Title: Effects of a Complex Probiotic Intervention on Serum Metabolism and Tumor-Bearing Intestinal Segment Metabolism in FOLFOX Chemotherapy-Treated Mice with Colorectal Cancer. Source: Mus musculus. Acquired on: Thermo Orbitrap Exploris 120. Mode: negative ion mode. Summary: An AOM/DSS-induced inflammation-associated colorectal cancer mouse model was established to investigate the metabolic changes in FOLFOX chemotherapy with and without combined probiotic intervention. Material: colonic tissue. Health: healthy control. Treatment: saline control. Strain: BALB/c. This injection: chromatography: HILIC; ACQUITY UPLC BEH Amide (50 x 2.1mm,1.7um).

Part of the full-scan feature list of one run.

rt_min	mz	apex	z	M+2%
1.82	855.499	6.5e5	1	-
1.82	524.332	6.4e5	-	-
1.82	652.309	6.1e5	-	-
1.82	106.041	5.7e5	-	-
1.82	95.280	4.8e5	-	-
1.82	502.292	4.6e5	-	-
1.82	610.405	3.6e5	-	-
1.82	255.046	3.2e5	-	-
1.82	392.118	3.2e5	-	-
1.82	95.392	2.5e5	-	-
1.83	616.344	1.7e6	1	-
1.83	499.277	1.7e6	-	-
1.83	448.281	1.4e6	1	-
1.83	897.571	1.3e6	1	-
1.83	608.391	1.3e6	1	-
1.83	193.001	1.2e6	-	-
1.83	518.284	1.0e6	1	-
1.83	602.329	9.0e5	-	-
1.83	190.017	8.4e5	-	-
1.83	985.658	7.7e5	1	-
1.83	534.258	6.7e5	-	-
1.83	627.323	6.5e5	-	-
1.83	488.089	6.3e5	-	-
1.83	666.315	5.9e5	-	-
1.83	1037.579	5.5e5	-	-
1.83	536.206	2.9e5	-	-
1.83	173.045	2.8e5	-	-
1.83	626.294	2.7e5	-	-
1.83	109.071	2.3e5	-	-
1.83	560.369	2.1e5	-	-
1.83	306.251	1.6e5	-	-
1.83	286.049	1.5e5	-	-
1.84	347.108	6.6e5	-	-
1.84	808.508	4.8e5	-	-
1.84	600.313	4.4e5	-	-
1.84	832.507	4.2e5	-	-
1.84	169.061	4.1e5	-	-
1.84	510.318	4.1e5	-	-
1.84	806.495	3.9e5	-	-
1.84	962.561	3.8e5	-	-
1.84	562.385	3.6e5	-	-
1.84	1009.547	3.3e5	-	-
1.84	537.232	3.0e5	-	-
1.84	276.035	2.7e5	-	-
1.84	97.064	2.6e5	-	-
1.84	90.059	2.4e5	-	-
1.84	137.024	1.7e5	-	-
1.86	275.008	1.6e6	-	-
1.86	100.004	1.6e6	-	-
1.86	321.049	1.5e6	-	-
1.86	224.067	1.4e6	-	-
1.86	863.560	1.4e6	1	18
1.86	250.950	1.4e6	-	-
1.86	610.296	1.2e6	-	-
1.86	586.298	1.1e6	-	-
1.86	205.028	1.0e6	-	-
1.86	957.626	1.0e6	1	-
1.86	250.057	8.4e5	-	-
1.86	414.125	7.6e5	-	-
1.86	362.049	6.7e5	-	-
1.86	159.029	5.0e5	-	-
1.86	144.030	4.4e5	-	-
1.86	777.574	4.3e5	1	-
1.86	119.034	3.7e5	-	-
1.86	180.077	3.5e5	-	-
1.86	290.019	3.5e5	-	-
1.86	458.265	3.2e5	-	-
1.86	782.495	3.0e5	-	-
1.86	330.023	2.9e5	-	-
1.86	349.098	2.9e5	-	-
1.86	680.349	2.8e5	-	-
1.86	115.998	2.4e5	-	-
1.86	272.070	2.3e5	-	-
1.86	294.030	2.2e5	-	-
1.86	126.030	2.1e5	-	-
1.86	268.030	2.1e5	-	-
1.86	164.056	2.0e5	-	-
1.86	477.279	2.0e5	-	-
1.86	225.016	1.8e5	-	-
1.86	215.018	1.8e5	-	-
1.86	346.044	1.6e5	-	-
1.86	357.061	1.5e5	-	-
1.87	574.298	1.7e6	-	-
1.87	558.331	1.5e6	1	34
1.87	325.040	1.3e6	-	-
1.87	534.354	1.2e6	1	-
1.87	583.338	1.0e6	-	-
1.87	236.041	9.6e5	-	-
1.87	196.001	7.9e5	-	-
1.87	341.014	7.5e5	-	-
1.87	152.995	7.4e5	-	-
1.87	606.375	7.4e5	1	-
1.87	521.259	6.7e5	-	-
1.87	130.014	6.6e5	-	-
1.87	660.371	5.2e5	-	-
1.87	779.589	4.8e5	-	-
1.87	686.387	4.6e5	-	-
1.87	621.386	4.5e5	-	-
1.87	72.993	3.8e5	-	-
1.87	664.378	3.3e5	-	-
1.87	670.356	2.3e5	-	-
1.87	350.057	2.0e5	-	-
1.88	560.284	7.5e5	-	-
1.88	508.338	6.7e5	1	-
1.88	760.510	5.2e5	1	-
1.88	532.338	5.0e5	-	-
1.88	931.612	4.9e5	1	-
1.88	624.384	4.6e5	-	-
1.88	405.203	2.9e5	-	-
1.89	788.418	1.9e6	-	-
1.89	704.361	1.6e6	1	-
1.89	568.359	1.6e6	-	-
1.89	241.057	9.4e5	-	-
1.89	280.066	8.7e5	-	-
1.89	807.499	6.6e5	-	-
1.89	441.087	6.4e5	-	-
1.89	658.355	6.3e5	-	-
1.89	914.435	5.7e5	-	-
1.89	730.377	5.4e5	1	-
1.89	349.075	4.3e5	-	-
1.89	809.513	3.2e5	-	-
1.89	566.346	1.6e5	-	-
1.90	281.050	1.1e6	-	-
1.90	687.185	8.3e5	-	-
1.90	263.039	6.9e5	-	-
1.90	573.106	5.6e5	-	-
1.90	494.323	4.3e5	-	-
1.90	305.046	4.1e5	-	-
1.90	579.346	3.9e5	-	-
1.90	235.108	3.8e5	-	-
1.90	972.441	3.5e5	-	-
1.90	774.400	3.0e5	-	-
1.91	598.147	1.6e6	1	-
1.91	825.398	1.3e6	1	-
1.91	504.307	1.1e6	1	-
1.91	608.355	1.0e6	-	-
1.91	303.049	9.4e5	-	-
1.91	530.299	9.1e5	1	33
1.91	598.369	8.2e5	-	-
1.91	571.129	7.8e5	1	-
1.91	798.380	4.5e5	-	-
1.91	1071.311	4.3e5	-	-
1.91	825.215	3.7e5	-	-
1.91	352.088	3.2e5	-	-
1.91	593.354	2.9e5	-	-
1.91	637.306	2.6e5	-	-
1.92	975.637	1.8e6	1	-
1.92	1016.465	1.8e6	1	-
1.92	672.332	1.2e6	1	-
1.92	1079.686	1.1e6	1	-
1.92	557.134	6.1e5	1	-
1.92	743.407	6.0e5	1	-
1.92	291.056	5.6e5	-	-
1.92	1050.679	4.2e5	-	-
1.92	84.712	3.9e5	-	-
1.92	1049.677	3.4e5	-	-
1.92	874.417	3.2e5	-	-
1.92	696.368	3.1e5	-	-
1.92	83.155	2.9e5	-	-
1.92	530.172	2.0e5	-	-
1.92	498.351	1.9e5	-	-
1.92	283.254	1.9e5	-	-
1.93	221.011	1.1e6	-	-
1.93	973.621	9.1e5	1	-
1.93	1014.450	8.9e5	1	-
1.93	115.021	6.8e5	-	-
1.93	959.601	6.6e5	-	-
1.93	670.317	6.2e5	-	-
1.93	864.471	6.2e5	-	-
1.93	1042.520	5.6e5	1	-
1.93	760.388	4.3e5	-	-
1.93	741.392	4.1e5	-	-
1.93	494.359	3.4e5	-	-
1.93	592.320	2.6e5	-	-
1.93	492.307	2.5e5	-	-
1.93	658.392	2.2e5	-	-
1.93	390.169	2.1e5	-	-
1.94	569.358	8.5e5	-	-
1.94	492.343	7.5e5	-	-
1.94	265.118	7.0e5	-	-
1.94	543.302	5.1e5	-	-
1.94	189.054	4.6e5	-	-
1.94	307.033	4.2e5	-	-
1.94	837.434	4.1e5	-	-
1.94	770.369	2.9e5	-	-
1.94	114.025	2.2e5	-	-
1.94	541.287	1.8e5	-	-
1.94	269.247	1.8e5	-	-
1.94	239.076	1.8e5	-	-
1.95	215.139	1.9e6	-	-
1.95	379.085	1.2e6	-	-
1.95	217.011	1.2e6	-	-
1.95	564.364	1.1e6	1	-
1.95	273.127	1.0e6	-	-
1.95	395.059	9.8e5	-	-
1.95	594.375	9.5e5	-	-
1.95	744.356	5.4e5	-	-
1.95	838.454	4.7e5	-	-
1.95	293.113	4.4e5	-	-
1.95	734.370	4.1e5	-	-
1.95	947.608	2.9e5	-	-
1.95	772.424	2.4e5	-	-
1.95	791.589	2.3e5	-	-
1.95	469.104	2.0e5	-	-
1.95	219.174	1.7e5	-	-
1.95	212.082	1.7e5	-	-
1.95	241.216	1.7e5	-	-
1.97	748.424	1.7e6	1	-
1.97	187.049	1.3e6	-	-
1.97	604.309	1.2e6	1	-
1.97	556.323	1.2e6	-	-
1.97	734.407	8.1e5	1	-
1.97	988.435	5.4e5	1	-
1.97	516.320	5.0e5	-	-
1.97	811.419	4.7e5	-	-
1.97	490.328	4.2e5	-	-
1.97	644.302	4.2e5	-	-
1.97	261.054	4.0e5	-	-
1.97	632.376	3.7e5	-	-
1.97	241.092	3.6e5	-	-
1.97	715.376	2.7e5	-	-
1.98	526.313	1.8e6	1	12
1.98	543.339	1.6e6	1	-
1.98	568.359	1.1e6	-	-
1.98	917.595	9.4e5	-	-
1.98	933.630	7.6e5	-	-
1.98	616.345	6.7e5	1	-
1.98	515.272	4.8e5	-	-
1.98	564.290	4.5e5	-	-
1.98	1000.472	3.0e5	1	-
1.98	580.264	2.6e5	-	-
1.98	919.610	2.5e5	-	-
1.98	194.056	1.4e5	-	-
1.99	526.349	1.4e6	1	-
1.99	171.027	1.1e6	-	-
1.99	718.341	5.7e5	-	-
1.99	576.326	4.4e5	-	-
1.99	275.057	3.4e5	-	-
1.99	537.253	2.9e5	-	-
1.99	553.228	2.1e5	-	-
1.99	889.569	1.7e5	-	-
1.99	727.412	1.6e5	-	-
1.99	294.178	1.5e5	-	-
1.99	287.062	1.4e5	-	-
2.00	330.202	8.0e5	1	-
2.00	393.197	4.0e5	-	-
2.00	380.140	3.4e5	-	-
2.00	277.023	3.3e5	-	-
2.00	549.290	2.7e5	-	-
2.00	529.324	2.6e5	-	-
2.00	289.036	2.2e5	-	-
2.00	360.109	2.1e5	-	-
2.00	133.031	2.1e5	-	-
2.00	720.393	1.7e5	-	-
2.00	197.056	1.5e5	-	-
2.00	565.264	1.5e5	-	-
2.01	501.292	7.8e5	-	-
2.01	542.344	7.1e5	-	-
2.01	539.248	6.1e5	-	-
2.01	267.079	5.5e5	-	-
2.01	247.012	5.1e5	-	-
2.01	488.090	5.0e5	-	-
2.01	590.330	4.3e5	-	-
2.01	424.245	4.0e5	-	-
2.01	187.001	3.7e5	-	-
2.01	520.300	3.7e5	-	-
2.01	974.457	3.5e5	-	-
2.01	261.045	3.3e5	-	-
2.01	353.054	3.1e5	-	-
2.01	566.285	2.9e5	-	-
2.01	159.029	1.6e5	-	-
2.01	551.084	1.5e5	-	-
2.01	199.072	1.5e5	-	-
2.01	329.037	1.5e5	-	-
2.01	695.463	1.5e5	-	-
2.02	111.019	1.7e6	-	-
2.02	497.310	1.6e6	1	6
2.02	523.274	8.1e5	1	-
2.02	392.032	8.0e5	1	-
2.02	418.108	4.7e5	-	-
2.02	303.093	4.1e5	-	-
2.02	102.031	4.0e5	-	-
2.02	515.308	3.8e5	-	-
2.02	395.032	3.2e5	-	-
2.02	347.035	3.1e5	-	-
2.02	174.001	2.9e5	-	-
2.02	231.035	2.4e5	-	-
2.02	136.891	2.2e5	-	-
2.02	389.289	2.1e5	-	-
2.02	325.097	2.1e5	-	-
2.02	99.021	1.7e5	-	-
2.02	332.037	1.4e5	-	-
2.03	156.990	1.3e6	-	-
2.03	424.281	1.2e6	1	-
2.03	134.894	5.9e5	-	-
2.03	240.098	4.9e5	-	-
2.03	485.090	4.6e5	-	-
2.03	210.037	3.5e5	-	-
2.03	239.986	3.2e5	-	-
2.03	98.020	2.7e5	-	-
2.03	559.311	2.6e5	-	-
2.03	435.208	2.5e5	-	-
2.03	620.130	2.3e5	-	-
2.03	676.362	2.2e5	-	-
2.03	305.068	2.2e5	-	-
2.03	112.040	1.9e5	-	-
2.03	98.030	1.7e5	-	-
2.03	493.302	1.6e5	-	-
2.03	100.028	1.4e5	-	-
2.03	189.975	1.4e5	-	-
2.04	352.049	1.2e6	-	-
2.04	217.002	1.2e6	-	-
2.04	201.025	9.9e5	-	-
2.04	349.075	5.7e5	-	-
2.04	109.040	4.6e5	-	-
2.04	365.049	4.2e5	-	-
2.04	98.028	2.9e5	-	-
2.04	171.014	2.8e5	-	-
2.04	325.031	2.4e5	-	-
2.04	188.035	2.4e5	-	-
2.04	95.025	1.8e5	-	-
2.04	636.103	1.8e5	-	-
2.04	180.027	1.6e5	-	-
2.04	203.022	1.5e5	-	-
2.05	151.061	1.4e6	1	-
2.05	410.266	8.3e5	1	-
2.05	368.023	7.2e5	-	-
2.05	98.027	6.4e5	-	-
2.05	99.008	5.4e5	-	-
2.05	598.370	5.3e5	-	-
2.05	160.061	4.9e5	-	-
2.05	184.061	2.6e5	-	-
2.05	98.020	2.1e5	-	-
2.05	453.001	1.6e5	-	-
2.05	341.004	1.5e5	-	-
2.06	287.056	1.8e6	-	-
2.06	129.019	6.0e5	-	-
2.06	246.991	3.0e5	-	-
2.06	171.040	2.0e5	-	-
2.06	121.029	2.0e5	-	-
2.08	249.078	1.2e6	1	-
2.08	284.061	8.4e5	1	52
2.08	302.054	6.3e5	-	-
2.08	286.176	2.4e5	-	-
2.08	257.042	2.2e5	-	-
2.08	227.999	2.1e5	-	-
2.09	296.072	1.6e6	1	-
2.09	443.255	6.5e5	1	35
2.09	675.359	4.6e5	-	-
2.09	489.282	3.5e5	-	-
2.09	248.081	2.8e5	-	-
2.09	505.255	2.8e5	1	-
2.09	269.053	2.2e5	-	-
2.09	150.041	2.1e5	-	-
2.09	233.077	2.0e5	-	-
2.09	519.292	1.9e5	-	-
2.09	429.261	1.7e5	-	-
2.09	197.066	1.6e5	-	-
2.09	697.340	1.5e5	-	-
2.09	535.265	1.4e5	-	-
2.10	369.227	1.5e6	1	-
2.10	492.256	8.7e5	1	-
2.10	279.134	6.1e5	-	-
2.10	508.230	5.9e5	1	-
2.10	115.020	5.1e5	-	-
2.10	815.565	4.9e5	1	-
2.10	506.310	3.8e5	1	-
2.10	503.266	3.2e5	1	-
2.10	368.049	2.4e5	-	-
2.10	287.185	2.4e5	-	-
2.10	346.043	2.3e5	-	-
2.10	475.266	2.3e5	-	-
2.10	491.240	2.0e5	-	-
2.10	465.237	2.0e5	-	-
2.10	492.292	1.9e5	-	-
2.10	255.159	1.8e5	-	-
2.10	837.547	1.5e5	-	-
2.11	265.118	7.9e5	-	-
2.11	112.985	7.7e5	-	-
2.11	291.043	6.5e5	-	-
2.11	354.038	3.2e5	-	-
2.11	556.323	3.1e5	-	-
2.11	305.055	3.1e5	-	-
2.11	235.038	2.6e5	-	-
2.11	204.012	2.5e5	-	-
2.11	213.066	2.1e5	-	-
2.11	481.211	1.5e5	-	-
2.11	132.012	1.4e5	-	-
2.12	496.303	1.1e6	-	-
2.12	335.059	1.9e5	-	-
2.12	444.080	1.6e5	-	-
2.13	200.060	1.2e6	-	-
2.13	339.012	2.7e5	-	-
2.13	191.082	2.1e5	-	-
2.14	209.948	7.1e5	1	15
2.14	215.072	3.3e5	-	-
2.14	189.034	2.0e5	-	-
2.14	352.077	1.8e5	-	-
2.14	183.001	1.5e5	-	-
2.15	188.971	2.1e5	-	-
